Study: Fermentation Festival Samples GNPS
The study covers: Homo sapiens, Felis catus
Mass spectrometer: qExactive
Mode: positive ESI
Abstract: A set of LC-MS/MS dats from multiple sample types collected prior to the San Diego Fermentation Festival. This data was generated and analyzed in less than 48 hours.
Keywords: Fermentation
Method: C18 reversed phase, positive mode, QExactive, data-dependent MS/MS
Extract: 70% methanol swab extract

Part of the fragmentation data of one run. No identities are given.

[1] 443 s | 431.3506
ions = [(431.3514, 100), (413.3388, 35), (109.1013, 23), (107.0859, 19), (135.1168, 18), (159.1169, 17), (273.1843, 16), (123.1169, 16), (145.1011, 16), (367.3363, 15), (149.1325, 14), (133.1014, 14), (121.1013, 14), (275.2728, 13)]

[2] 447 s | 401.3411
ions = [(401.3404, 100), (383.3299, 41), (365.3188, 18), (291.2677, 16), (135.1166, 13), (123.1169, 12), (125.0960, 12), (109.1015, 11), (107.0858, 11), (175.0958, 10), (147.1168, 10), (119.0856, 9), (325.2884, 9), (175.1115, 9)]

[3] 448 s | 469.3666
ions = [(469.3655, 100), (137.1324, 58), (409.3461, 25), (123.1169, 24), (109.1014, 20), (173.1326, 14), (351.3035, 13), (171.1165, 12), (201.1635, 11), (121.1011, 9), (135.1166, 9), (149.1323, 9), (179.1790, 7), (199.1474, 7)]

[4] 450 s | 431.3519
ions = [(413.3391, 100), (273.1843, 39), (109.1014, 39), (177.0912, 38), (275.2726, 38), (135.1166, 24), (259.1694, 23), (111.1172, 22), (123.1170, 22), (119.0854, 22), (121.1009, 20), (385.3466, 20), (111.0444, 18), (145.1012, 18)]

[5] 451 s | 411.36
ions = [(411.3636, 100), (393.3510, 57), (109.0651, 40), (109.1015, 38), (159.1169, 27), (157.1013, 21), (253.1956, 20), (145.1008, 20), (135.1169, 19), (123.1166, 18), (161.1323, 18), (149.1325, 16), (121.1012, 16), (107.0856, 15)]

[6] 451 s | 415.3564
ions = [(415.3563, 100), (397.3459, 27), (379.3355, 13), (175.1116, 8), (159.1166, 5), (109.1028, 4), (123.1169, 3), (253.1945, 3), (157.1009, 3), (147.1165, 3), (271.2065, 3), (107.0872, 3), (135.1168, 3), (163.1480, 3)]

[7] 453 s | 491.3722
ions = [(235.1301, 100), (491.3746, 41), (450.3281, 13), (319.2248, 10)]

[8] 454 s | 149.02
ions = [(149.0232, 100), (105.0337, 36), (121.0285, 17), (131.0492, 4), (121.1013, 3), (107.0858, 1)]

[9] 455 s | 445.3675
ions = [(381.3510, 100), (145.1010, 41), (159.1168, 40), (109.1013, 37), (147.1167, 37), (409.3461, 33), (241.1948, 28), (161.1323, 26), (123.1168, 26), (125.0596, 25), (427.3553, 23), (107.0858, 22), (149.1324, 21), (133.1010, 18)]

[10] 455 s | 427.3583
ions = [(381.3510, 100), (427.3559, 68), (147.1167, 44), (159.1167, 38), (145.1010, 37), (409.3458, 36), (109.1014, 34), (161.1322, 27), (123.1169, 27), (241.1949, 26), (125.0598, 24), (107.0856, 21), (135.1168, 20), (245.1532, 20)]

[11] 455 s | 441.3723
ions = [(423.3641, 100), (109.1014, 55), (405.3513, 51), (121.1012, 38), (135.1166, 29), (175.1479, 29), (107.0857, 27), (123.1169, 25), (133.1011, 23), (161.1325, 21), (191.1790, 20), (149.1324, 20), (189.1636, 19), (219.1740, 18)]

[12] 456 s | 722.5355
ions = [(581.5688, 100), (184.0729, 30), (115.0755, 18), (563.5556, 14), (355.3388, 6), (354.3362, 5), (117.0908, 5), (340.3215, 5), (580.5634, 5)]

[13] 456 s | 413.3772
ions = [(395.3666, 100), (159.1167, 81), (161.1323, 45), (173.1323, 36), (147.1167, 28), (255.2101, 28), (213.1636, 26), (145.1010, 24), (133.1012, 22), (413.3776, 21), (199.1478, 21), (109.1014, 19), (187.1479, 18), (177.1271, 18)]

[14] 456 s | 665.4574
ions = [(665.4586, 100), (477.3543, 24), (409.2188, 23), (505.3492, 18), (211.0938, 16), (227.1274, 7), (455.3723, 6), (183.0989, 6), (125.0960, 5), (249.1095, 3), (483.3659, 2), (189.1121, 2), (524.4750, 1), (143.1064, 1)]

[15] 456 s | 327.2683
ions = [(327.2682, 100), (121.1013, 96), (109.1014, 90), (107.0857, 61), (175.1478, 57), (133.1010, 48), (205.1588, 44), (241.1946, 41), (123.1165, 35), (119.0854, 35), (159.1169, 34), (135.1168, 31), (147.1170, 30), (187.1479, 25)]

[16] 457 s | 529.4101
ions = [(227.1273, 100), (125.0961, 71), (189.1116, 65), (341.3066, 36), (245.1382, 25), (109.1015, 21), (171.1013, 16), (511.3999, 9), (107.0860, 7), (191.1059, 7), (123.1167, 5), (153.0905, 5), (197.1243, 4), (121.1010, 4)]

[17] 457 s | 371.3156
ions = [(129.0546, 100), (111.0443, 86), (101.0600, 54), (147.0650, 44)]

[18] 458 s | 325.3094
ions = [(149.1324, 100), (135.1167, 84), (121.1013, 81), (163.1480, 77), (153.1271, 77), (109.1014, 72), (139.1117, 68), (125.0961, 67), (107.0858, 62), (111.0806, 53), (167.1431, 50), (177.1634, 49), (115.0755, 45), (123.1170, 39)]

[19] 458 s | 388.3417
ions = [(129.0546, 100), (111.0443, 63), (147.0650, 50), (101.0600, 33)]

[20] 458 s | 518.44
ions = [(341.3045, 100), (483.4037, 75), (217.1432, 64), (125.0962, 57), (109.1014, 20), (199.1321, 18), (107.0858, 16), (143.1067, 14), (267.2685, 14), (123.1171, 11), (111.1169, 9), (285.2785, 5), (447.3467, 3)]

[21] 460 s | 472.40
ions = [(111.0806, 100), (153.0907, 79), (135.0806, 26), (113.0599, 20), (109.1014, 6), (107.0861, 6), (109.0650, 3)]

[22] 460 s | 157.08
ions = [(115.9642, 100), (157.0836, 34), (133.9746, 19), (111.0806, 4), (139.1116, 4)]

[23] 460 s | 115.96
ions = [(116.0708, 100), (115.9641, 34), (116.1074, 23), (116.1435, 21)]

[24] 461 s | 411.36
ions = [(393.3513, 100), (411.3659, 86), (157.1010, 35), (159.1167, 26), (253.1948, 21), (211.1479, 21), (109.1014, 19), (199.1478, 14), (239.1792, 13), (225.1635, 12), (145.1010, 12), (147.1168, 12), (161.1324, 11), (213.1634, 11)]

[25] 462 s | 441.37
ions = [(109.1015, 100), (135.1167, 69), (121.1011, 69), (423.3627, 68), (149.1322, 56), (123.1169, 54), (231.2106, 51), (137.1324, 44), (161.1325, 44), (107.0858, 43), (175.1479, 38), (189.1635, 37), (133.1011, 36), (405.3493, 36)]

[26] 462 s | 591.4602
ions = [(591.4636, 100), (335.2187, 38), (411.3622, 18), (317.2080, 5), (335.1823, 2), (573.4461, 2), (293.2062, 1), (319.2232, 1), (109.1017, 1)]

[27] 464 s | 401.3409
ions = [(275.2730, 100), (135.1168, 83), (401.3409, 60), (163.1480, 34), (121.1013, 24), (177.1637, 23), (149.1324, 21), (109.1014, 19), (273.2576, 16), (107.0857, 16), (191.1792, 11), (383.3299, 11), (123.1169, 10), (243.1743, 10)]

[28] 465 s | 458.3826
ions = [(125.0598, 100), (143.0702, 65), (109.1015, 19), (111.1170, 11), (115.0759, 11), (123.1167, 9), (281.2849, 5), (137.1325, 5)]

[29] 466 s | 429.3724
ions = [(429.3721, 100), (411.3614, 23), (393.3510, 12), (175.1115, 10), (109.1014, 5), (159.1165, 5), (253.1948, 4), (157.1011, 4), (135.1167, 4), (123.1168, 3), (107.0856, 3), (271.2052, 3), (173.1322, 3), (147.1167, 3)]

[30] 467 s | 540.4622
ions = [(138.0913, 100), (156.1018, 76), (522.4509, 54), (540.4642, 30), (126.0914, 26), (174.1124, 23), (139.0752, 15), (120.0810, 8), (121.0650, 7), (504.4419, 7), (110.0966, 6), (111.0806, 5)]

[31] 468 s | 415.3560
ions = [(397.3458, 100), (379.3357, 44), (175.1116, 42), (109.1014, 37), (159.1167, 31), (107.0858, 30), (133.1010, 30), (415.3543, 30), (229.1583, 29), (111.1170, 28), (257.1893, 28), (343.2990, 28), (121.1013, 27), (147.1164, 27)]

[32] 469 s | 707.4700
ions = [(707.4690, 100), (423.1980, 22), (533.3801, 21), (519.3651, 19), (197.0783, 11), (211.0937, 9), (566.5485, 7), (213.1122, 6), (227.1275, 5), (184.0735, 4), (189.1114, 2), (497.3823, 2), (511.3946, 2), (249.1087, 2)]

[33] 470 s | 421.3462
ions = [(217.1585, 100), (173.1323, 27), (175.1479, 13), (121.1013, 9), (191.1792, 9), (159.1167, 6), (199.1479, 6), (421.3463, 6), (109.1014, 5), (133.1012, 4), (403.3343, 4), (107.0858, 4), (119.0857, 4), (189.1637, 3)]

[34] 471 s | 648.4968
ions = [(285.2420, 100), (271.2263, 36), (266.2841, 22), (364.2598, 17), (299.2576, 17), (109.1015, 15), (123.1168, 10), (229.2154, 8), (211.2054, 8), (280.3013, 7), (378.2781, 7), (313.2738, 6), (121.1012, 5), (279.2679, 5)]

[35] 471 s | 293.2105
ions = [(151.1116, 100), (293.2100, 19), (163.1114, 14), (177.1279, 12), (149.0957, 10), (275.1990, 9), (223.1328, 8), (133.1010, 6), (109.1015, 5), (159.1168, 5), (131.0857, 5), (145.1012, 5), (107.0856, 5), (121.1011, 4)]

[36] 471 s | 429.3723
ions = [(429.3720, 100), (411.3611, 26), (393.3510, 20), (175.1114, 10), (159.1167, 7), (109.1014, 7), (253.1949, 7), (157.1009, 6), (271.2043, 5), (133.1008, 5), (123.1166, 5), (173.1320, 5), (121.1013, 4), (147.1167, 4)]

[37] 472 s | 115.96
ions = [(116.0707, 100), (116.1436, 35), (116.1070, 26), (115.9645, 18)]

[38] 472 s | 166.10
ions = [(124.0870, 100), (166.0973, 48), (142.9666, 16), (125.0709, 9), (115.9640, 8), (138.0805, 6), (148.1116, 4)]

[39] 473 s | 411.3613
ions = [(411.3622, 100), (393.3510, 40), (157.1009, 23), (175.1115, 21), (109.1014, 19), (159.1165, 16), (145.1011, 15), (147.1163, 14), (173.1330, 13), (121.1015, 13), (123.1171, 13), (133.1013, 13), (161.1322, 12), (253.1943, 10)]

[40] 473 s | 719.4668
ions = [(719.4720, 100), (209.0781, 37), (531.3641, 21), (184.0731, 20), (533.3798, 18), (435.1926, 13), (578.5513, 8), (227.1272, 4), (185.0760, 3), (189.1116, 3), (211.0934, 2), (249.1090, 2), (109.1013, 1)]

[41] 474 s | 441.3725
ions = [(423.3618, 100), (203.1792, 71), (109.1014, 62), (217.1947, 51), (221.1897, 45), (205.1585, 45), (121.1013, 44), (107.0856, 33), (245.2256, 32), (123.1165, 32), (441.3743, 31), (135.1166, 30), (133.1010, 28), (191.1792, 28)]

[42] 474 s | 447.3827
ions = [(393.3507, 100), (159.1165, 38), (411.3618, 30), (147.1165, 26), (109.1016, 23), (157.1009, 23), (145.1011, 22), (253.1942, 21), (173.1321, 21), (107.0857, 12), (239.1777, 11), (185.1326, 10), (121.1012, 10), (149.0236, 9)]

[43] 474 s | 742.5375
ions = [(601.5182, 100), (184.0732, 54), (109.1016, 28), (121.1015, 23), (123.1171, 16), (107.0859, 14), (263.2371, 14), (135.1166, 13), (149.1325, 12), (163.1478, 11), (111.1171, 11), (265.2531, 10), (161.1324, 9), (133.1009, 9)]

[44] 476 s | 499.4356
ions = [(109.1014, 100), (245.2261, 93), (133.1012, 82), (119.0857, 81), (155.1431, 68), (111.1170, 66), (123.1169, 66), (147.1167, 58), (263.2364, 58), (137.0961, 56), (161.1325, 49), (179.1071, 41), (151.1112, 37), (175.1484, 37)]

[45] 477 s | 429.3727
ions = [(411.3616, 100), (127.0754, 87), (393.3512, 74), (429.3721, 54), (157.1011, 32), (128.0788, 32), (159.1167, 29), (109.1015, 27), (253.1949, 23), (109.0650, 22), (133.1010, 19), (175.1119, 19), (147.1167, 19), (135.1168, 18)]

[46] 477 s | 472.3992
ions = [(125.0597, 100), (143.0701, 67), (109.1014, 15), (123.1168, 10), (115.0755, 9), (111.1170, 8), (137.1322, 4), (295.2997, 4), (113.0598, 4)]

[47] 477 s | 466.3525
ions = [(283.2627, 100), (149.0596, 98), (105.0338, 13), (163.0751, 7), (269.2472, 5)]

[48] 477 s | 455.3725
ions = [(125.0598, 100), (143.0701, 54), (109.1014, 19), (115.0757, 11), (123.1170, 11), (113.0599, 9), (111.1170, 7), (137.1324, 6), (447.3456, 4), (414.2711, 4), (396.3694, 3)]

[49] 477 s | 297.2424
ions = [(183.1380, 100), (109.1014, 37), (121.1015, 34), (169.1588, 28), (135.1164, 28), (153.1270, 25), (279.2320, 21), (251.2373, 18), (107.0858, 14), (233.2260, 13), (261.2210, 12), (256.2631, 8), (123.1169, 7), (125.0960, 7)]

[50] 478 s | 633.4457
ions = [(633.4449, 100), (211.0939, 40), (445.3432, 14), (615.4221, 2), (209.0782, 2), (321.2390, 1), (349.1617, 1), (221.1150, 1)]

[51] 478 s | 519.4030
ions = [(519.4026, 100), (319.2238, 74), (235.1300, 19)]

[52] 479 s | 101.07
ions = [(101.0713, 100), (101.0793, 37), (101.1080, 2)]

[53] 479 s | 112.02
ions = [(100.9573, 100), (104.9519, 35)]

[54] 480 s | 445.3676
ions = [(409.3459, 100), (427.3568, 36), (105.0702, 30), (381.3524, 27), (399.3621, 20), (391.3370, 20), (109.1015, 20), (135.1165, 17), (107.0858, 16), (133.1012, 14), (121.1016, 13), (147.1164, 12), (123.1174, 11), (149.1325, 8)]

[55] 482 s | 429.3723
ions = [(411.3618, 100), (175.1116, 49), (393.3510, 46), (429.3721, 45), (109.1014, 35), (159.1163, 33), (147.1170, 33), (111.1172, 28), (271.2052, 25), (357.3145, 25), (107.0858, 24), (171.1164, 24), (185.1324, 23), (217.1581, 23)]

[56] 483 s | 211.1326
ions = [(133.1011, 100), (113.0600, 96), (175.1117, 69), (101.0601, 54), (147.1168, 47), (193.1219, 36), (157.1010, 35), (105.0704, 31), (165.1273, 22), (151.1117, 21), (119.0854, 18), (211.1320, 18), (129.0548, 15), (149.0598, 13)]

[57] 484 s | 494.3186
ions = [(365.1672, 100), (309.1045, 97), (253.0419, 40), (421.2290, 5)]

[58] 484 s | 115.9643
ions = [(116.0707, 100), (116.1436, 27), (115.9643, 15), (116.1069, 14), (116.0989, 2)]

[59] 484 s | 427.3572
ions = [(409.3453, 100), (427.3557, 86), (109.1013, 44), (173.0955, 42), (107.0859, 36), (135.1168, 36), (123.1169, 32), (269.1894, 25), (121.0654, 23), (175.1122, 22), (119.0860, 21), (121.1008, 20), (149.1320, 13), (147.1164, 13)]

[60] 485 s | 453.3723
ions = [(137.1324, 100), (393.3510, 54), (123.1169, 43), (109.1014, 38), (203.1792, 33), (243.2104, 32), (215.1792, 28), (213.1635, 26), (201.1636, 21), (255.2103, 20), (175.1479, 18), (241.1947, 16), (187.1479, 16), (149.1323, 15)]

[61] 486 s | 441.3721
ions = [(441.3719, 100), (109.1014, 68), (121.1013, 64), (123.1169, 53), (135.1167, 46), (245.2260, 43), (107.0858, 39), (137.1324, 39), (133.1011, 36), (271.2415, 36), (149.1324, 32), (257.2260, 30), (303.2312, 30), (175.1479, 28)]

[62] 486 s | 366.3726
ions = [(135.1168, 100), (109.1014, 97), (111.1171, 76), (149.1322, 74), (121.1013, 69), (331.3351, 68), (366.3731, 67), (349.3457, 67), (114.0916, 54), (123.1169, 49), (163.1477, 45), (100.0762, 43), (111.0807, 43), (125.0960, 40)]

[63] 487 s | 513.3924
ions = [(203.1793, 100), (191.1792, 48), (189.1636, 47), (393.3510, 10), (201.1635, 9), (133.1014, 8), (163.1481, 7), (119.0857, 7), (175.1484, 7), (121.1012, 7), (231.2098, 7), (263.2002, 6), (109.1012, 6), (135.1171, 6)]

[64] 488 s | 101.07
ions = [(101.0714, 100), (101.0793, 33), (101.1079, 6), (101.1157, 3), (101.0352, 1)]

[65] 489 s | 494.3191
ions = [(365.1674, 100), (309.1046, 87), (253.0422, 44), (421.2300, 6)]

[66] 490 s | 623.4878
ions = [(207.0990, 100), (211.0940, 97), (221.1145, 84), (195.0989, 12), (185.1536, 12), (411.3628, 11), (221.1867, 8), (177.1250, 7), (192.8543, 5), (161.0968, 5)]

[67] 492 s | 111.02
ions = [(106.0148, 100), (103.9107, 83)]

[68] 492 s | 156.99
ions = [(115.9643, 100), (133.9747, 16)]

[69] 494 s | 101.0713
ions = [(101.0714, 100), (101.0793, 29), (101.1077, 6), (101.0350, 6), (101.1155, 2)]

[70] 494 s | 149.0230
ions = [(149.0233, 100), (105.0338, 36), (121.0287, 16), (121.1014, 2), (131.0496, 1)]

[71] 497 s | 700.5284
ions = [(339.2887, 100), (337.2733, 98), (325.2733, 74), (311.2575, 68), (121.1012, 55), (109.1015, 45), (135.1167, 30), (364.2590, 28), (266.2827, 25), (107.0859, 23), (123.1170, 22), (362.2453, 20), (149.1324, 19), (111.1171, 18)]

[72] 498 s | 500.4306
ions = [(125.0598, 100), (143.0701, 66), (109.1016, 14), (123.1168, 10), (115.0757, 9), (111.1169, 7), (137.1324, 4), (153.0914, 4), (113.0599, 4), (447.3465, 3)]

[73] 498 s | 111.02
ions = [(102.9565, 100), (106.0149, 96)]

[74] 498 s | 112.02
ions = [(104.9520, 100), (100.9569, 97), (107.0127, 44)]

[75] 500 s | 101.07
ions = [(101.0713, 100), (101.0792, 24), (101.0349, 18), (101.1077, 17)]

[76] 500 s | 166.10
ions = [(124.0870, 100), (166.0974, 53), (125.0710, 11), (125.0822, 4), (115.9642, 3)]

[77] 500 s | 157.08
ions = [(115.9642, 100), (157.0835, 63), (133.9746, 17)]

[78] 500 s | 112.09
ions = [(112.0872, 100), (100.5103, 2), (100.9573, 2)]

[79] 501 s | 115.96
ions = [(116.0707, 100), (116.1435, 42), (116.1070, 20), (115.9643, 6)]

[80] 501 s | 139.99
ions = [(116.9721, 100), (122.0714, 17), (123.0918, 4), (139.9877, 3)]

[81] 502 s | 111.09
ions = [(111.0919, 100), (111.0671, 5), (111.0554, 4), (110.0715, 4), (111.0440, 1)]

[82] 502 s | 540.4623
ions = [(193.1220, 100), (175.1116, 96), (133.1012, 60), (101.0600, 51), (211.1324, 45), (113.0599, 42), (147.1166, 29), (151.1115, 25), (157.1008, 23), (129.0546, 21), (165.1272, 19), (105.0700, 15), (119.0855, 10), (125.0598, 4)]

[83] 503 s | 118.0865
ions = [(118.0864, 100), (100.1124, 13), (115.9640, 1), (104.8863, 1)]

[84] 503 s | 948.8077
ions = [(229.0012, 100), (769.6728, 71), (601.4838, 57), (214.9859, 25), (213.0063, 20), (325.0766, 20), (267.0894, 19), (281.1056, 19), (254.9626, 17), (240.9834, 16), (254.9989, 15), (247.0111, 15), (435.2768, 12), (197.0114, 11)]

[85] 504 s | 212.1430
ions = [(212.1434, 100), (181.1009, 34), (120.0809, 20)]

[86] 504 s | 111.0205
ions = [(102.9564, 100)]

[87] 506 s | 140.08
ions = [(116.9720, 100), (140.0816, 61), (122.0713, 40), (123.0913, 5), (123.0553, 4)]

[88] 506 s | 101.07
ions = [(101.0713, 100), (101.0349, 30), (101.1077, 26), (101.0793, 19)]

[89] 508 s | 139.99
ions = [(116.9720, 100), (122.0713, 37), (123.0916, 6)]

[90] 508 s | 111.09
ions = [(111.0918, 100), (102.9566, 1)]

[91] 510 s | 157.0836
ions = [(115.9642, 100), (157.0838, 80), (133.9747, 24), (139.1118, 5), (111.0917, 4), (139.0759, 3)]
